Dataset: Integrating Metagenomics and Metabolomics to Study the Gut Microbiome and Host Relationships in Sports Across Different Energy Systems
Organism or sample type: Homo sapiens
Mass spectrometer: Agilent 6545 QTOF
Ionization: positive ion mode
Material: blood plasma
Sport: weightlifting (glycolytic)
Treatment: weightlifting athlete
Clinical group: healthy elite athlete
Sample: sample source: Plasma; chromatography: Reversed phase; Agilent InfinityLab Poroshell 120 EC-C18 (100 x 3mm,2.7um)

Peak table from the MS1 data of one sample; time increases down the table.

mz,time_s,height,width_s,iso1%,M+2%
230.037,488,3.0e3,4,-,-
195.102,488,1.6e3,5,-,-
263.053,489,5.6e3,4,-,-
344.026,489,2.8e3,4,-,-
279.094,490,7.1e3,5,-,-
223.064,490,2.5e3,8,-,-
280.097,490,2.3e3,4,-,-
225.043,491,4.7e3,4,-,-
104.107,491,1.7e3,6,-,-
209.012,491,1.2e3,5,-,-
207.033,491,1.2e3,7,-,-
262.218,492,1.9e3,5,-,-
77.039,493,3.9e3,7,-,-
599.287,493,3.1e3,4,51,-
116.975,493,1.4e3,5,-,-
340.249,494,3.0e3,4,-,-
534.316,494,1.2e3,8,-,-
330.265,495,6.4e3,5,20,-
225.196,496,2.0e3,4,-,-
77.941,496,1.8e3,13,-,-
601.265,498,3.1e3,4,-,-
299.140,498,1.6e3,5,-,-
416.316,499,8.4e3,5,38,-
289.217,499,3.7e3,4,-,-
718.278,499,1.8e3,7,63,-
599.251,501,2.5e3,5,48,-
616.254,501,2.0e3,5,-,-
617.259,501,1.6e3,6,-,-
75.974,503,1.2e3,14,-,-
271.275,505,1.8e3,4,-,-
249.222,507,3.4e3,13,24,-
305.046,507,3.3e3,5,-,-
321.092,507,2.7e3,4,-,-
273.109,507,2.5e3,4,-,-
149.060,507,2.0e3,4,-,-
268.154,507,1.3e3,5,-,-
644.400,508,1.2e3,5,-,-
366.264,510,2.3e3,5,-,-
387.254,510,1.6e3,4,-,-
285.291,510,1.6e3,8,-,-
76.943,511,1.2e3,13,-,-
365.278,512,4.9e3,3,-,-
959.601,512,1.7e3,8,-,-
1079.052,512,1.5e3,4,156,-
883.860,512,1.2e3,7,-,-
981.391,513,2.3e3,9,226,-
288.336,513,2.2e3,10,-,-
1079.429,513,2.2e3,6,-,-
981.280,513,1.8e3,12,279,-
122.054,513,1.7e3,5,-,-
1079.184,513,1.7e3,4,148,-
883.754,513,1.4e3,7,-,-
270.061,513,1.3e3,4,-,-
1063.542,513,1.3e3,8,-,-
883.656,513,1.2e3,10,-,-
981.506,514,3.0e3,6,148,-
986.564,514,1.4e3,10,-,-
959.500,514,1.2e3,8,-,-
81.938,515,4.9e3,38,-,-
887.550,515,2.5e3,6,-,-
887.752,515,1.9e3,11,-,-
72.946,515,1.9e3,123,-,-
1063.290,515,1.6e3,6,-,-
1093.738,515,1.4e3,9,137,-
121.072,515,1.2e3,63,-,-
1093.682,516,8.5e3,7,-,-
1092.929,516,6.8e3,11,156,-
985.832,516,6.4e3,10,166,-
971.831,516,5.5e3,6,-,-
357.279,516,3.2e3,8,31,-
972.276,516,2.7e3,6,-,-
1093.359,516,2.4e3,11,-,-
986.337,516,2.2e3,7,79,-
1093.485,516,2.2e3,8,178,-
887.653,516,2.1e3,15,-,-
1079.546,516,1.7e3,8,-,-
1050.660,516,1.5e3,9,-,-
1080.425,516,1.3e3,13,97,-
959.381,516,1.2e3,9,149,-
971.942,517,8.0e3,7,-,-
985.944,517,7.7e3,8,160,-
971.718,517,4.7e3,9,93,-
972.166,517,3.6e3,6,-,-
1093.233,517,2.5e3,9,-,-
971.613,517,2.3e3,4,-,-
887.453,517,2.2e3,5,-,-
1089.323,517,2.1e3,6,-,-
1080.801,517,1.9e3,10,-,-
971.994,517,1.8e3,8,90,-
985.375,517,1.7e3,13,206,-
986.113,517,1.6e3,9,-,-
968.501,517,1.5e3,7,-,-
1093.850,517,1.4e3,6,-,-
1021.520,517,1.3e3,7,-,-
801.871,517,1.3e3,4,-,-
980.114,518,7.7e3,10,-,-
982.387,518,4.3e3,7,-,-
980.331,518,4.1e3,11,-,-
881.654,518,4.0e3,7,47,-
386.291,518,3.9e3,3,-,-
882.355,518,3.9e3,7,-,-
1086.742,518,3.7e3,6,-,-
416.214,518,3.5e3,9,-,-
882.455,518,3.0e3,8,-,-
982.499,518,2.5e3,6,-,-
979.276,518,2.4e3,8,-,-
984.161,518,2.3e3,8,-,-
1050.037,518,2.1e3,7,76,-
982.831,518,1.6e3,9,-,-
984.254,518,1.6e3,11,-,-
1014.269,518,1.4e3,10,126,-
1070.920,518,1.4e3,8,108,-
1021.649,518,1.4e3,10,-,-
75.974,518,1.4e3,20,-,-
57.935,518,1.3e3,18,-,-
882.153,519,8.2e3,7,-,-
979.999,519,8.1e3,7,87,-
881.754,519,6.8e3,7,85,-
585.270,519,5.3e3,5,29,-
702.342,519,3.1e3,8,35,-
1000.626,519,3.0e3,10,-,-
1050.161,519,2.8e3,6,-,-
1092.670,519,2.7e3,9,-,-
984.054,519,2.7e3,12,-,-
1050.287,519,2.6e3,8,-,-
1000.267,519,2.6e3,7,-,-
1085.552,519,2.4e3,10,-,-
471.271,519,2.4e3,6,-,-
1083.929,519,2.3e3,7,-,-
984.502,519,2.0e3,8,-,-
1050.412,519,2.0e3,6,-,-
968.391,519,2.0e3,9,-,-
985.489,519,1.9e3,8,77,-
1083.806,519,1.9e3,11,76,-
967.933,519,1.6e3,10,122,-
983.936,519,1.6e3,10,98,-
1071.044,519,1.5e3,7,-,-
977.829,519,1.5e3,8,-,-
982.725,519,1.5e3,7,-,-
1096.432,519,1.3e3,21,-,-
1014.529,519,1.3e3,6,-,-
1053.688,519,1.3e3,6,-,-
980.224,520,6.3e3,8,-,-
869.048,520,4.2e3,6,-,-
965.554,520,4.1e3,10,95,-
1000.509,520,3.5e3,10,-,-
965.995,520,3.2e3,9,-,-
985.605,520,3.1e3,8,-,-
965.434,520,3.1e3,9,108,-
971.487,520,3.0e3,6,-,-
868.945,520,3.0e3,5,67,-
971.601,520,2.9e3,9,-,-
1088.801,520,2.8e3,6,92,-
288.156,520,2.6e3,8,-,-
881.554,520,2.1e3,7,-,-
984.380,520,2.1e3,7,-,-
1083.680,520,2.0e3,8,97,-
968.159,520,1.7e3,7,-,-
1014.398,520,1.6e3,9,-,-
980.672,520,1.6e3,8,-,-
1081.049,520,1.6e3,8,-,-
1095.795,520,1.4e3,7,109,-
963.374,520,1.4e3,7,-,-
1099.681,520,1.3e3,13,-,-
963.493,520,1.2e3,10,-,-
965.161,521,4.9e3,9,-,-
869.147,521,4.3e3,8,-,-
869.247,521,4.0e3,9,-,-
1092.800,521,3.7e3,13,-,-
1089.054,521,3.6e3,9,-,-
982.168,521,3.2e3,13,-,-
1088.926,521,2.9e3,11,85,-
984.130,521,2.5e3,7,-,-
980.440,521,2.5e3,8,-,-
868.848,521,2.4e3,6,152,-
1089.561,521,2.3e3,9,-,-
1014.515,521,2.1e3,9,-,-
977.945,521,1.8e3,9,-,-
1088.673,521,1.7e3,8,176,-
1000.957,521,1.7e3,8,-,-
868.748,521,1.6e3,5,69,-
980.560,521,1.4e3,9,-,-
1073.425,522,7.2e3,9,67,-
1073.297,522,6.1e3,6,113,-
1074.048,522,3.3e3,7,-,-
538.350,522,3.0e3,5,-,-
1000.393,522,2.6e3,6,-,-
954.268,522,2.3e3,7,113,-
1092.425,522,1.8e3,9,-,-
954.154,522,1.8e3,10,191,-
1000.136,522,1.4e3,10,-,-
1000.290,522,1.4e3,17,-,-
971.373,522,1.4e3,11,119,-
954.042,522,1.4e3,9,209,-
1053.823,522,1.3e3,10,-,-
1096.169,522,1.3e3,15,-,-
968.377,522,1.2e3,8,-,-
1073.549,523,6.8e3,8,-,-
106.086,523,2.6e3,6,-,-
355.264,523,2.2e3,4,-,-
1073.056,523,1.7e3,6,-,-
1084.047,523,1.6e3,11,-,-
980.828,523,1.5e3,12,-,-
965.050,523,1.3e3,13,-,-
994.171,524,1.6e3,8,-,-
1073.175,525,3.6e3,9,183,-
1086.494,525,3.5e3,8,-,-
244.264,525,3.2e3,6,-,-
1093.056,525,2.9e3,10,-,-
1073.044,525,1.8e3,10,-,-
1088.554,525,1.2e3,16,-,-
1086.607,526,2.9e3,7,123,-
236.238,526,2.4e3,4,-,-
1096.932,526,1.6e3,6,-,-
378.075,527,2.6e3,4,-,-
1086.633,527,2.3e3,8,-,-
1088.110,527,1.2e3,13,-,-
1087.367,528,4.8e3,10,-,-
1087.490,528,4.0e3,6,-,-
1097.056,528,1.6e3,7,-,-
1088.004,528,1.5e3,11,-,-
1089.932,528,1.4e3,9,-,-
1088.418,528,1.4e3,14,-,-
1091.676,528,1.3e3,13,-,-
249.221,528,1.2e3,33,-,-
966.501,529,6.1e3,6,-,-
966.837,529,4.0e3,11,-,-
966.944,529,3.0e3,9,-,-
93.034,529,2.9e3,4,-,-
121.040,529,2.4e3,5,-,-
1087.860,529,1.6e3,13,127,-
967.164,529,1.5e3,10,-,-
1089.684,529,1.4e3,9,107,-
1090.059,529,1.2e3,12,93,-
1087.811,530,9.0e3,8,-,-
1071.806,530,4.5e3,7,-,-
966.389,530,4.4e3,8,117,-
1070.804,530,2.8e3,11,-,-
1094.049,530,1.9e3,16,-,-
952.160,530,1.8e3,8,-,-
1090.311,530,1.6e3,11,-,-
1070.676,530,1.3e3,14,-,-
980.212,530,1.3e3,8,-,-
1071.679,531,5.8e3,8,-,-
1070.928,531,5.5e3,11,38,-
966.613,531,4.8e3,8,-,-
200.238,531,2.0e3,5,-,-
952.271,531,1.9e3,8,87,-
952.047,531,1.8e3,5,126,-
1071.608,531,1.7e3,8,-,-
1096.558,531,1.6e3,15,-,-
1071.748,531,1.2e3,6,-,-
1094.306,531,1.2e3,10,-,-
456.332,532,6.9e3,4,-,-
1058.421,532,1.3e3,9,-,-
414.300,533,7.2e3,4,32,-
432.311,533,3.0e3,4,-,-
472.303,533,2.1e3,4,-,-
207.174,533,2.0e3,6,-,-
1090.433,533,1.9e3,12,-,-
109.101,533,1.9e3,7,-,-
965.945,533,1.7e3,9,-,-
952.720,533,1.4e3,12,-,-
1058.673,534,2.2e3,8,-,-
952.495,534,1.3e3,15,-,-
1058.546,535,1.9e3,7,-,-
1083.064,535,1.7e3,11,-,-
1058.795,535,1.4e3,7,-,-
122.054,535,1.3e3,28,-,-
235.005,536,4.0e3,5,-,-
1082.935,536,2.0e3,10,-,-
135.080,536,1.8e3,9,-,-
223.005,536,1.7e3,6,-,-
165.054,536,1.4e3,10,-,-
1083.185,536,1.3e3,13,-,-
222.113,537,1.7e3,12,-,-
1082.817,537,1.4e3,11,116,-
244.264,538,8.7e3,4,17,-
209.154,538,2.2e3,5,-,-
332.316,538,2.1e3,4,-,-
90.948,540,4.7e3,29,-,-
1067.305,540,1.6e3,13,-,-
263.082,541,1.4e3,11,-,-
1066.931,541,1.3e3,11,-,-
242.284,542,1.7e3,5,-,-
362.081,543,2.0e3,3,-,-
243.006,543,1.4e3,16,-,-
214.253,543,5.1e3,5,-,-
412.306,543,3.9e3,4,-,-
77.941,545,2.4e3,11,-,-
93.984,545,1.7e3,10,-,-
597.364,546,3.4e3,4,-,-
180.102,546,2.0e3,7,-,-
102.014,546,1.5e3,7,-,-
414.301,547,1.4e3,4,-,-
1071.438,547,1.2e3,8,72,-
288.159,548,1.8e3,3,-,-
102.947,548,1.3e3,27,-,-
356.280,550,5.6e3,6,22,-
106.087,550,4.8e3,5,-,-
463.233,550,4.0e3,3,-,-
332.298,550,3.3e3,5,-,-
286.275,550,2.3e3,5,21,-
526.264,550,2.1e3,3,-,-
392.280,550,2.0e3,4,-,-
388.306,552,3.9e3,4,-,-
262.253,553,5.7e3,5,-,-
135.044,553,5.1e3,33,-,-
378.241,553,3.9e3,5,-,-
153.055,553,3.2e3,3,-,-
251.128,553,2.7e3,5,-,-
365.173,553,1.3e3,4,-,-
285.207,554,2.3e3,4,-,-
201.054,555,2.6e3,3,-,-
118.942,555,1.2e3,11,-,-
237.113,556,4.7e3,5,-,-
255.123,556,3.3e3,4,-,-
333.167,556,2.9e3,5,-,-
311.185,556,2.4e3,5,-,-
382.296,556,2.0e3,4,-,-
174.992,557,1.8e3,5,-,-
250.999,557,1.4e3,9,-,-
348.989,557,1.2e3,5,-,-
62.963,557,1.2e3,4,-,-
304.285,558,5.5e3,4,-,-
366.264,558,1.5e3,6,-,-
540.367,559,3.4e3,7,33,-
316.285,559,1.5e3,6,-,-
458.349,562,7.9e3,4,-,-
316.249,562,6.2e3,4,-,-
116.071,562,1.2e3,4,-,-
368.280,563,7.2e3,5,-,-
357.279,563,3.3e3,4,-,-
117.935,563,1.4e3,43,-,-
286.144,564,3.6e3,4,-,-
1087.566,565,5.5e3,11,30,-
966.508,565,3.6e3,14,-,-
1023.654,565,3.2e3,8,-,-
1088.507,565,2.9e3,6,-,-
966.777,565,1.9e3,10,-,-
1090.611,565,1.8e3,12,-,-
437.195,565,1.6e3,7,-,-
1024.185,565,1.4e3,7,-,-
1023.301,566,7.5e3,6,-,-
1015.823,566,6.8e3,9,25,-
1086.939,566,6.4e3,7,152,-
1023.239,566,6.2e3,8,-,-
1023.122,566,4.2e3,12,-,-
1087.694,566,3.9e3,6,79,-
1078.875,566,3.8e3,7,29,-
959.504,566,3.2e3,9,-,-
966.617,566,3.0e3,8,-,-
1023.059,566,2.8e3,8,-,-
1016.119,566,2.7e3,11,-,-
1087.762,566,2.7e3,6,72,-
959.567,566,2.1e3,10,-,-
1088.687,566,2.1e3,8,-,-
702.342,566,1.9e3,7,-,-
1090.370,566,1.9e3,6,-,-
1087.868,566,1.7e3,6,179,-
966.388,566,1.7e3,8,-,-
915.754,566,1.6e3,6,-,-
1089.496,566,1.5e3,9,-,-
1015.421,566,1.5e3,9,-,-
1080.797,566,1.4e3,7,-,-
1090.554,566,1.4e3,16,-,-
1080.753,566,1.3e3,12,-,-
268.264,567,9.1e3,4,-,-
286.275,567,8.6e3,4,-,-
1079.374,567,8.6e3,8,20,-
1087.003,567,8.5e3,8,85,-
1023.414,567,7.1e3,8,20,-
1015.765,567,6.9e3,10,-,-
1023.474,567,6.0e3,7,25,-
1078.937,567,5.2e3,9,135,-
1079.501,567,4.8e3,9,46,-
1016.000,567,4.6e3,9,31,-
1087.627,567,4.5e3,6,-,-
1023.590,567,3.9e3,7,-,-
1015.534,567,3.0e3,10,-,-
416.215,567,2.9e3,9,-,-
959.444,567,2.6e3,7,-,-
1016.064,567,2.6e3,14,48,-
1023.715,567,2.6e3,8,56,-
959.285,567,2.5e3,7,-,-
1090.628,567,2.5e3,8,-,-
1090.686,567,2.3e3,6,-,-
288.156,567,2.0e3,9,-,-
1017.192,567,1.8e3,10,-,-
1023.821,567,1.5e3,8,-,-
1071.681,567,1.4e3,15,-,-
1026.650,567,1.4e3,9,-,-
1082.688,567,1.3e3,10,-,-
1026.590,567,1.3e3,7,-,-
1026.361,567,1.2e3,5,-,-
1023.358,568,7.1e3,8,-,-
1015.648,568,6.0e3,10,-,-
1015.706,568,6.0e3,10,-,-
1023.535,568,5.3e3,8,40,-
1015.945,568,4.9e3,8,30,-
